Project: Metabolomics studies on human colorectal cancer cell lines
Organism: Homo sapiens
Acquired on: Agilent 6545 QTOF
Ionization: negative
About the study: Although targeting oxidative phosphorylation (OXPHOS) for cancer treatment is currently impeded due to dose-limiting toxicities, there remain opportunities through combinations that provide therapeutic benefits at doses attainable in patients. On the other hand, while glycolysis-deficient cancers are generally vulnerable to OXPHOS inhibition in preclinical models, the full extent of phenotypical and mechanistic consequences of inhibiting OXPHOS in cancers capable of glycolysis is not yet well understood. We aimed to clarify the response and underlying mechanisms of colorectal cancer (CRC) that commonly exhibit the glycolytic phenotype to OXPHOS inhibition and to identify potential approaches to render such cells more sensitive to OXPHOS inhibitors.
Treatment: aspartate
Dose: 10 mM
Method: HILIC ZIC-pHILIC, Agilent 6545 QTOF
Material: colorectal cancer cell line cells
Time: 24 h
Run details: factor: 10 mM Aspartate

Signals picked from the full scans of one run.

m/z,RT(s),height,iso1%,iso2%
233.924,1726,1.7e4,-,-
499.843,1726,1.6e4,-,-
778.777,1726,1.6e4,63,39
638.783,1726,1.3e4,54,38
412.847,1726,1.3e4,-,-
440.873,1727,4.0e4,35,23
310.922,1727,2.2e4,-,-
622.823,1727,2.0e4,41,30
274.882,1727,2.0e4,-,-
699.803,1727,1.5e4,-,-
682.789,1727,1.3e4,49,34
292.891,1728,1.1e5,-,-
292.911,1728,5.5e4,20,-
310.902,1728,4.6e4,22,18
293.890,1728,2.1e4,-,-
294.891,1728,1.7e4,-,-
96.960,1729,2.4e4,-,-
126.905,1730,6.1e4,-,-
1047.903,1730,1.3e4,22,-
126.919,1730,2.8e4,-,-
526.039,1738,4.3e4,32,17
325.183,1738,2.8e4,-,-
352.075,1738,3.0e5,21,5
352.098,1738,1.6e5,18,-
526.064,1738,2.2e4,-,-
135.959,1739,1.7e4,-,-
135.945,1740,3.3e4,-,-
137.940,1740,1.4e4,-,-
164.035,1740,2.3e4,-,-
208.025,1761,1.6e4,-,-
339.199,1761,1.6e4,-,-
248.975,1762,1.4e7,-,-
249.993,1762,2.7e5,-,-
471.943,1762,1.0e5,5,-
435.104,1762,3.6e4,-,-
498.952,1763,4.3e4,6,-
249.975,1763,6.3e5,1,-
1169.973,1768,4.4e4,-,-
494.969,1782,2.0e4,-,-
544.967,1797,1.6e4,-,-
338.972,1809,2.2e4,11,-
188.035,1809,2.2e4,-,-
288.974,1809,2.0e4,-,-
144.045,1809,1.6e4,14,-
180.989,1810,2.5e4,-,-
388.968,1810,2.1e4,12,-
488.961,1810,2.1e4,10,-
438.965,1810,1.9e4,13,-
130.992,1810,1.7e4,-,-
181.006,1810,1.4e4,-,-
538.960,1810,1.3e4,-,-
230.985,1811,6.1e4,5,-
231.003,1811,3.0e4,-,-
294.982,1811,1.9e4,-,-
244.985,1811,1.5e4,-,-
638.953,1811,1.3e4,-,-
281.002,1811,2.4e4,-,-
255.233,1811,1.3e4,-,-
280.982,1812,5.1e4,8,-
344.978,1812,3.9e4,10,-
344.999,1813,2.1e4,-,-
190.014,1813,1.8e4,-,-
234.023,1813,1.5e4,17,-
526.065,1813,1.5e4,31,18
234.004,1814,3.1e4,16,-
252.998,1814,3.0e4,12,-
311.168,1814,2.9e4,24,9
311.188,1814,1.5e4,22,-
325.203,1814,1.4e4,23,-
440.872,1814,1.4e4,36,-
252.034,1814,6.2e4,-,-
435.104,1815,4.1e4,25,7
337.905,1815,3.5e4,13,44
417.095,1815,3.4e4,-,-
252.015,1816,1.2e5,26,3
435.083,1816,7.3e4,25,-
417.072,1816,6.4e4,27,6
434.099,1816,1.5e4,-,-
336.918,1816,1.3e4,-,-
394.977,1816,3.2e4,11,-
336.898,1816,2.4e4,-,-
76.970,1816,2.4e4,-,-
330.979,1816,2.3e4,-,-
76.981,1817,1.2e4,-,-
560.875,1818,1.7e4,-,-
1047.906,1818,1.4e4,26,-
146.025,1818,1.4e4,-,-
444.972,1818,1.8e4,13,-
805.986,1843,9.6e4,-,-
981.995,1849,9.4e5,-,-
806.988,1853,1.7e4,-,-
827.987,1855,1.5e4,-,-
981.995,1936,7.0e4,-,-
249.976,1936,3.5e4,-,-
417.072,1936,3.1e4,23,-
234.004,1936,2.0e4,14,-
249.993,1936,1.7e4,-,-
252.015,1936,1.5e4,-,-
417.095,1936,1.5e4,-,-
435.083,1936,1.4e4,21,-
